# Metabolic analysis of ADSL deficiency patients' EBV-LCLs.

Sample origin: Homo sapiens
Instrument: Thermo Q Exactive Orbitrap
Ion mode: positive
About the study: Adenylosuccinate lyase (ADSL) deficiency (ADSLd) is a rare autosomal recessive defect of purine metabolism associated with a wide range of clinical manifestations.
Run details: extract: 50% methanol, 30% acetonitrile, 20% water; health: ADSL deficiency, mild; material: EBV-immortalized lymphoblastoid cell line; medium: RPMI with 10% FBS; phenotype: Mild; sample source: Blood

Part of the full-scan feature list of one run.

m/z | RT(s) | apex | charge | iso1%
125.071 | 7 | 2.6e6 | - | -
146.980 | 7 | 1.2e6 | - | -
144.982 | 9 | 3.0e6 | - | -
101.071 | 17 | 1.0e7 | - | -
83.060 | 17 | 6.2e6 | - | -
125.071 | 17 | 2.9e6 | - | -
141.114 | 27 | 9.6e5 | - | -
101.071 | 32 | 1.0e7 | - | -
171.113 | 36 | 8.1e6 | - | -
166.098 | 36 | 6.4e6 | - | -
143.082 | 36 | 5.5e6 | - | -
104.071 | 36 | 3.8e6 | - | -
125.071 | 41 | 2.8e6 | - | -
128.954 | 41 | 2.5e6 | - | -
171.113 | 47 | 7.7e6 | - | -
146.980 | 47 | 2.0e6 | - | -
83.060 | 55 | 6.2e6 | - | -
101.071 | 57 | 1.1e7 | - | -
143.082 | 61 | 4.9e6 | - | -
104.071 | 61 | 4.1e6 | - | -
125.071 | 61 | 2.9e6 | - | -
166.098 | 62 | 5.9e6 | - | -
171.113 | 69 | 8.4e6 | - | -
144.982 | 70 | 4.6e6 | - | -
836.544 | 74 | 1.3e6 | 1 | 50
766.564 | 74 | 1.1e6 | 1 | 43
790.561 | 75 | 4.2e6 | 1 | 41
838.559 | 75 | 1.5e6 | 1 | 54
762.528 | 75 | 1.3e6 | 1 | 43
788.545 | 75 | 1.2e6 | 1 | 44
748.526 | 78 | 1.8e6 | 1 | 40
750.540 | 78 | 1.8e6 | 1 | 50
680.480 | 78 | 1.5e6 | 1 | 49
794.567 | 78 | 1.2e6 | 1 | 43
724.527 | 78 | 1.2e6 | 1 | 47
770.568 | 78 | 1.2e6 | 1 | 50
768.591 | 78 | 1.1e6 | 1 | 58
610.184 | 78 | 1.1e6 | 1 | 55
538.520 | 78 | 1.1e6 | 1 | 32
391.284 | 79 | 1.2e7 | 1 | 27
784.584 | 79 | 1.1e7 | 1 | 47
812.615 | 79 | 7.9e6 | 1 | 46
808.584 | 79 | 7.0e6 | 1 | 52
782.568 | 79 | 6.4e6 | 1 | 51
836.615 | 79 | 3.7e6 | 1 | 53
832.584 | 79 | 2.4e6 | 1 | 67
84.508 | 79 | 2.2e6 | - | -
794.604 | 79 | 2.1e6 | 1 | 57
547.458 | 79 | 2.0e6 | 1 | 35
838.630 | 79 | 1.9e6 | 1 | 60
770.604 | 79 | 1.4e6 | 1 | 47
752.557 | 79 | 1.3e6 | 1 | 53
700.573 | 79 | 1.3e6 | - | -
766.536 | 79 | 1.1e6 | 1 | 47
760.584 | 80 | 1.1e8 | 1 | 45
732.553 | 80 | 5.9e7 | 1 | 44
786.600 | 80 | 5.2e7 | 1 | 48
734.569 | 80 | 2.9e7 | 1 | 42
758.569 | 80 | 2.7e7 | 1 | 50
788.615 | 80 | 2.2e7 | 1 | 46
810.600 | 80 | 8.6e6 | 1 | 49
718.574 | 80 | 6.8e6 | 1 | 51
814.631 | 80 | 6.0e6 | 1 | 48
834.600 | 80 | 4.3e6 | 1 | 49
720.589 | 80 | 4.1e6 | 1 | 42
806.569 | 80 | 3.9e6 | 1 | 49
772.584 | 80 | 3.3e6 | 1 | 47
744.553 | 80 | 3.0e6 | 1 | 46
718.537 | 80 | 3.0e6 | 1 | 41
756.553 | 80 | 2.6e6 | - | -
692.558 | 80 | 2.3e6 | 1 | 47
800.615 | 80 | 1.8e6 | - | -
796.619 | 80 | 1.6e6 | 1 | 51
780.552 | 80 | 1.4e6 | 1 | 49
716.557 | 80 | 1.1e6 | 1 | 48
84.620 | 80 | 1.1e6 | - | -
840.645 | 80 | 1.0e6 | 1 | 47
798.599 | 80 | 9.7e5 | 1 | 54
706.538 | 81 | 2.5e7 | 1 | 40
378.249 | 81 | 1.7e7 | 1 | 19
746.605 | 81 | 7.4e6 | 1 | 48
746.568 | 81 | 6.3e6 | 1 | 57
774.599 | 81 | 3.6e6 | 1 | 46
84.509 | 81 | 2.7e6 | - | -
720.553 | 81 | 2.1e6 | 1 | 60
744.589 | 81 | 2.0e6 | 1 | 49
772.620 | 81 | 1.9e6 | 1 | 42
792.588 | 81 | 1.6e6 | 1 | 46
149.023 | 81 | 1.5e6 | - | -
81.394 | 81 | 1.4e6 | - | -
87.400 | 81 | 1.1e6 | - | -
361.222 | 82 | 1.5e7 | 1 | 21
730.538 | 82 | 5.6e6 | 1 | 53
704.523 | 82 | 4.8e6 | 1 | 60
678.506 | 82 | 2.4e6 | 1 | 59
259.154 | 82 | 1.1e6 | - | -
279.159 | 82 | 1.0e6 | - | -
393.286 | 84 | 8.1e8 | 1 | 23
376.259 | 84 | 1.4e8 | 1 | 20
383.204 | 84 | 2.2e6 | 1 | 25
757.557 | 84 | 1.6e6 | - | -
84.507 | 84 | 1.5e6 | - | -
449.349 | 84 | 1.5e6 | - | -
813.681 | 84 | 1.4e6 | 1 | 51
393.073 | 84 | 1.2e6 | - | -
801.619 | 84 | 1.1e6 | - | -
768.537 | 85 | 2.7e7 | 1 | 44
703.575 | 85 | 8.9e6 | 1 | 32
407.301 | 85 | 5.3e6 | 1 | 27
476.323 | 85 | 3.5e6 | 1 | 29
434.313 | 85 | 2.9e6 | 1 | 28
751.511 | 85 | 1.9e6 | 1 | 52
98.320 | 85 | 1.6e6 | - | -
393.265 | 86 | 4.5e6 | - | -
421.317 | 87 | 2.6e6 | 1 | 25
393.211 | 87 | 1.2e6 | - | -
398.240 | 87 | 1.1e6 | - | -
409.281 | 87 | 1.1e6 | - | -
243.183 | 87 | 1.0e6 | 2 | 42
352.132 | 89 | 1.7e6 | 1 | 18
228.196 | 89 | 1.5e6 | - | -
176.071 | 89 | 1.4e6 | - | -
404.207 | 89 | 1.3e6 | 1 | 25
584.357 | 89 | 1.0e6 | 2 | 59
335.106 | 90 | 8.3e6 | 1 | 14
160.043 | 90 | 3.3e6 | - | -
496.340 | 92 | 2.5e6 | 1 | 35
244.191 | 92 | 2.2e6 | - | -
524.371 | 92 | 1.7e6 | - | -
522.356 | 92 | 1.5e6 | 1 | 37
226.180 | 92 | 1.4e6 | - | -
476.306 | 92 | 1.0e6 | 1 | 28
371.327 | 94 | 1.6e6 | 1 | 22
432.280 | 94 | 1.5e6 | - | -
388.254 | 95 | 1.9e6 | - | -
290.160 | 95 | 1.1e6 | - | -
226.144 | 95 | 9.9e5 | - | -
343.296 | 96 | 5.7e6 | 1 | 25
344.228 | 96 | 2.2e6 | 1 | 11
172.133 | 96 | 1.5e6 | - | -
166.098 | 97 | 5.0e6 | 1 | 11
239.139 | 97 | 4.6e6 | 1 | 14
302.196 | 97 | 4.2e6 | 1 | 14
300.202 | 97 | 1.9e6 | - | -
189.114 | 99 | 8.8e6 | 1 | 10
247.167 | 99 | 4.4e6 | 1 | 15
143.082 | 99 | 3.4e6 | - | -
195.123 | 99 | 3.0e6 | - | -
170.118 | 99 | 2.5e6 | 1 | 9
239.149 | 99 | 2.1e6 | - | -
146.118 | 99 | 1.6e6 | - | -
188.128 | 99 | 1.4e6 | - | -
256.175 | 99 | 1.2e6 | - | -
155.082 | 99 | 1.1e6 | - | -
124.087 | 101 | 9.5e6 | 1 | 6
212.095 | 102 | 5.2e7 | - | -
171.113 | 102 | 1.7e7 | 1 | 9
190.107 | 102 | 6.5e6 | 1 | 8
194.085 | 102 | 5.6e6 | 1 | 8
144.982 | 102 | 4.4e6 | - | -
125.071 | 102 | 3.5e6 | 1 | 7
271.075 | 102 | 1.9e6 | - | -
246.170 | 102 | 1.6e6 | 1 | 14
189.123 | 102 | 9.6e5 | - | -
139.018 | 102 | 9.4e5 | - | -
220.118 | 105 | 5.7e6 | 1 | 11
114.091 | 105 | 1.8e6 | - | -
101.071 | 106 | 1.1e7 | - | -
104.071 | 106 | 8.4e6 | - | -
213.098 | 107 | 4.0e6 | 1 | 11
214.091 | 107 | 2.3e6 | 1 | 8
141.114 | 107 | 1.3e6 | - | -
148.097 | 107 | 1.2e6 | - | -
234.077 | 109 | 6.0e6 | 1 | 8
232.154 | 109 | 4.2e6 | 1 | 13
104.071 | 112 | 6.7e6 | - | -
369.352 | 112 | 3.8e6 | 1 | 31
123.055 | 126 | 4.5e6 | - | -
166.098 | 131 | 4.3e6 | - | -
144.982 | 132 | 6.3e6 | - | -
185.129 | 132 | 2.4e6 | - | -
155.082 | 132 | 1.0e6 | 1 | 9
171.113 | 137 | 6.3e6 | - | -
144.982 | 137 | 6.1e6 | - | -
172.097 | 139 | 6.2e6 | 1 | 10
114.091 | 139 | 3.3e6 | 1 | 6
232.154 | 139 | 2.7e6 | 1 | 13
160.076 | 139 | 2.4e6 | 1 | 11
220.118 | 139 | 1.7e6 | 1 | 10
151.097 | 139 | 1.2e6 | 1 | 8
128.954 | 140 | 2.0e6 | - | -
166.098 | 147 | 7.1e6 | - | -
143.082 | 147 | 4.8e6 | - | -
83.060 | 149 | 5.6e6 | - | -
166.098 | 152 | 1.2e7 | 1 | 8
143.082 | 152 | 7.6e6 | 1 | 7
86.096 | 152 | 2.7e6 | - | -
207.124 | 152 | 2.5e6 | 1 | 10
233.915 | 152 | 1.6e6 | - | -
235.913 | 152 | 1.3e6 | - | -
189.114 | 154 | 1.8e7 | 1 | 10
144.982 | 154 | 8.3e6 | 1 | 5
104.107 | 154 | 2.7e6 | - | -
231.124 | 154 | 2.6e6 | 1 | 9
225.135 | 154 | 2.1e6 | - | -
302.196 | 154 | 2.0e6 | - | -
88.076 | 154 | 1.6e6 | - | -
230.140 | 154 | 1.5e6 | 1 | 11
100.076 | 154 | 9.7e5 | - | -
102.091 | 154 | 9.4e5 | - | -
202.180 | 155 | 1.2e8 | 1 | 12
124.087 | 155 | 6.3e7 | 1 | 6
247.167 | 155 | 1.3e7 | 1 | 14
125.071 | 155 | 1.3e7 | 1 | 6
165.114 | 155 | 9.2e6 | 1 | 7
239.139 | 155 | 8.2e6 | 1 | 12
83.060 | 155 | 8.0e6 | - | -
343.295 | 155 | 2.2e6 | - | -
229.155 | 155 | 2.2e6 | - | -
161.071 | 155 | 2.1e6 | - | -
213.113 | 155 | 2.0e6 | 1 | 14
152.071 | 155 | 1.9e6 | - | -
261.121 | 155 | 1.5e6 | 1 | 10
161.092 | 155 | 1.4e6 | - | -
496.340 | 155 | 1.3e6 | - | -
290.269 | 155 | 1.1e6 | - | -
123.055 | 156 | 1.3e8 | 1 | 7
118.086 | 156 | 2.4e7 | 1 | 5
271.075 | 156 | 1.7e7 | 1 | 11
139.050 | 156 | 1.0e7 | - | -
121.040 | 156 | 6.9e6 | 1 | 6
167.093 | 156 | 6.5e6 | - | -
188.092 | 156 | 4.1e6 | 1 | 7
170.118 | 156 | 3.4e6 | 1 | 10
204.123 | 156 | 2.4e6 | - | -
188.128 | 156 | 2.0e6 | - | -
102.074 | 156 | 1.5e6 | - | -
298.097 | 156 | 1.5e6 | - | -
170.092 | 156 | 1.3e6 | - | -
263.096 | 156 | 1.2e6 | - | -
326.378 | 156 | 1.1e6 | - | -
164.082 | 156 | 1.1e6 | - | -
210.110 | 156 | 1.1e6 | - | -
144.066 | 156 | 9.5e5 | - | -
168.066 | 157 | 3.2e6 | - | -
150.055 | 157 | 1.4e6 | - | -
246.170 | 160 | 8.0e6 | 1 | 13
171.113 | 160 | 7.3e6 | - | -
170.081 | 163 | 1.9e7 | 1 | 9
143.082 | 164 | 5.5e6 | - | -
104.071 | 164 | 4.8e6 | - | -
220.118 | 169 | 1.3e7 | 1 | 10
242.100 | 169 | 2.0e6 | - | -
232.154 | 175 | 3.2e7 | 1 | 12
304.300 | 178 | 9.9e5 | 1 | 24
104.071 | 182 | 5.1e6 | - | -
125.071 | 182 | 2.7e6 | - | -
171.113 | 183 | 7.7e6 | - | -
83.060 | 183 | 6.5e6 | - | -
198.087 | 183 | 1.5e6 | 1 | 9
144.982 | 184 | 6.1e6 | - | -
150.113 | 184 | 5.3e6 | 1 | 6
146.980 | 184 | 2.9e6 | - | -
180.102 | 187 | 2.4e6 | 1 | 12
268.104 | 190 | 1.1e7 | 1 | 11
128.954 | 192 | 1.8e6 | - | -
88.076 | 195 | 1.0e6 | 1 | 6
171.113 | 197 | 8.2e6 | - | -
101.071 | 198 | 1.1e7 | - | -
171.113 | 202 | 7.6e6 | - | -
136.062 | 202 | 1.1e6 | 1 | 6
83.060 | 203 | 6.3e6 | - | -
136.048 | 204 | 2.1e6 | - | -
143.082 | 207 | 4.5e6 | - | -
114.066 | 209 | 5.0e7 | 1 | 4
218.139 | 209 | 3.0e7 | 1 | 12
136.048 | 209 | 2.8e6 | 1 | 4
227.125 | 209 | 2.6e6 | 1 | 10
101.071 | 213 | 1.0e7 | - | -
120.081 | 213 | 1.4e6 | - | -
166.072 | 215 | 1.5e6 | 1 | 7
88.076 | 215 | 1.1e6 | - | -
171.113 | 217 | 9.6e6 | - | -
104.071 | 217 | 5.5e6 | - | -
143.082 | 217 | 5.4e6 | - | -
125.071 | 217 | 3.1e6 | - | -
114.091 | 217 | 1.2e6 | - | -
241.155 | 217 | 1.0e6 | - | -
130.050 | 219 | 1.8e6 | - | -
166.086 | 222 | 1.9e7 | 1 | 10
166.098 | 222 | 6.2e6 | - | -
120.081 | 222 | 4.8e6 | 1 | 9
239.106 | 228 | 1.1e6 | - | -
171.113 | 229 | 9.4e6 | - | -
234.077 | 229 | 5.6e6 | - | -
143.082 | 229 | 5.0e6 | - | -
104.071 | 230 | 6.3e6 | - | -
130.050 | 232 | 8.6e6 | - | -
219.098 | 235 | 4.7e6 | 1 | 10
171.076 | 235 | 1.6e6 | 1 | 9
83.060 | 237 | 6.7e6 | - | -
104.071 | 237 | 6.1e6 | - | -
137.046 | 237 | 2.7e6 | 1 | 6
159.028 | 237 | 1.6e6 | 1 | 8
241.079 | 237 | 1.5e6 | 1 | 9
112.051 | 237 | 1.2e6 | - | -
276.101 | 240 | 1.3e6 | 1 | 11
143.082 | 245 | 4.4e6 | - | -
86.096 | 245 | 1.2e6 | - | -
112.051 | 247 | 7.9e6 | 1 | 5
228.098 | 247 | 2.1e6 | 1 | 10
250.080 | 248 | 1.5e6 | 1 | 13
88.076 | 252 | 1.2e6 | - | -
86.096 | 254 | 4.0e6 | 1 | 6
133.105 | 254 | 4.0e6 | - | -
173.129 | 255 | 1.4e6 | 1 | 11
189.087 | 257 | 1.1e6 | - | -
133.105 | 258 | 3.8e6 | - | -
119.090 | 264 | 2.1e6 | - | -
204.123 | 266 | 1.7e8 | 1 | 10
83.060 | 266 | 7.0e6 | - | -
162.076 | 266 | 4.1e6 | 1 | 7
125.071 | 266 | 2.7e6 | - | -
88.076 | 266 | 1.1e6 | - | -
88.076 | 271 | 1.2e6 | - | -
104.071 | 272 | 5.6e6 | - | -
127.073 | 272 | 1.4e6 | - | -
118.082 | 272 | 1.4e6 | - | -
143.082 | 273 | 5.1e6 | - | -
146.980 | 273 | 2.9e6 | - | -
141.114 | 273 | 1.1e6 | - | -
118.082 | 273 | 1.0e6 | - | -
118.086 | 277 | 1.7e8 | 1 | 0
119.090 | 277 | 9.4e6 | 1 | 2
104.071 | 277 | 5.5e6 | - | -
86.096 | 277 | 5.1e6 | - | -
88.076 | 279 | 1.1e6 | - | -
132.102 | 281 | 6.6e7 | 1 | 0
86.096 | 281 | 5.2e6 | 1 | 6
133.105 | 281 | 4.4e6 | 1 | 3
139.050 | 283 | 1.1e6 | - | -
101.071 | 286 | 1.2e7 | - | -
123.055 | 287 | 1.3e6 | - | -
139.050 | 290 | 2.3e6 | - | -
141.114 | 290 | 9.8e5 | - | -
125.071 | 291 | 2.9e6 | - | -
248.149 | 291 | 1.7e6 | 1 | 13
133.032 | 293 | 1.7e6 | 1 | 5
150.058 | 296 | 7.9e6 | - | -
139.050 | 297 | 2.7e6 | 1 | 7
203.139 | 297 | 2.1e6 | 1 | 10
139.050 | 305 | 2.3e6 | - | -
83.060 | 310 | 5.3e6 | - | -
83.060 | 314 | 5.7e6 | - | -
171.113 | 315 | 9.3e6 | - | -
205.097 | 316 | 1.1e6 | - | -
101.071 | 321 | 9.8e6 | - | -
236.149 | 325 | 1.1e6 | 1 | 10
88.076 | 326 | 1.2e6 | - | -
83.060 | 328 | 5.7e6 | - | -
125.071 | 335 | 3.0e6 | - | -
141.114 | 335 | 1.0e6 | - | -
128.954 | 336 | 1.8e6 | - | -
104.071 | 343 | 6.0e6 | - | -
171.113 | 347 | 9.5e6 | - | -
114.091 | 347 | 1.2e6 | - | -
126.137 | 350 | 3.2e7 | - | -
104.071 | 353 | 5.3e6 | - | -
193.118 | 353 | 3.0e6 | 1 | 7
125.130 | 353 | 1.2e6 | - | -
88.076 | 353 | 1.1e6 | - | -
80.131 | 354 | 6.0e6 | - | -
88.076 | 357 | 1.1e6 | - | -
194.085 | 358 | 5.0e6 | 1 | 9
104.071 | 359 | 5.4e6 | - | -
80.131 | 363 | 1.3e7 | 1 | 4
125.130 | 363 | 2.6e6 | - | -
364.268 | 363 | 1.3e6 | 1 | 24
126.137 | 364 | 1.3e8 | 1 | 6
167.163 | 364 | 3.9e6 | 1 | 8
198.124 | 364 | 1.0e6 | 1 | 10
143.082 | 365 | 3.4e6 | - | -
88.076 | 368 | 1.1e6 | - | -
104.071 | 370 | 5.4e6 | - | -
88.076 | 372 | 1.2e6 | - | -
116.071 | 374 | 1.5e8 | - | -
170.092 | 376 | 4.1e6 | 1 | 9
101.071 | 378 | 1.2e7 | - | -
83.060 | 378 | 8.8e6 | - | -
116.083 | 382 | 2.7e6 | - | -
116.056 | 382 | 1.3e6 | 1 | 11
116.071 | 386 | 5.4e8 | - | -
83.060 | 386 | 7.6e6 | - | -
81.045 | 386 | 9.9e5 | - | -
101.071 | 387 | 8.7e6 | - | -
126.137 | 388 | 4.5e6 | - | -
116.036 | 388 | 1.7e6 | - | -
231.134 | 389 | 1.3e6 | 1 | 17
116.080 | 389 | 9.9e5 | - | -
117.074 | 391 | 4.3e7 | 1 | 2
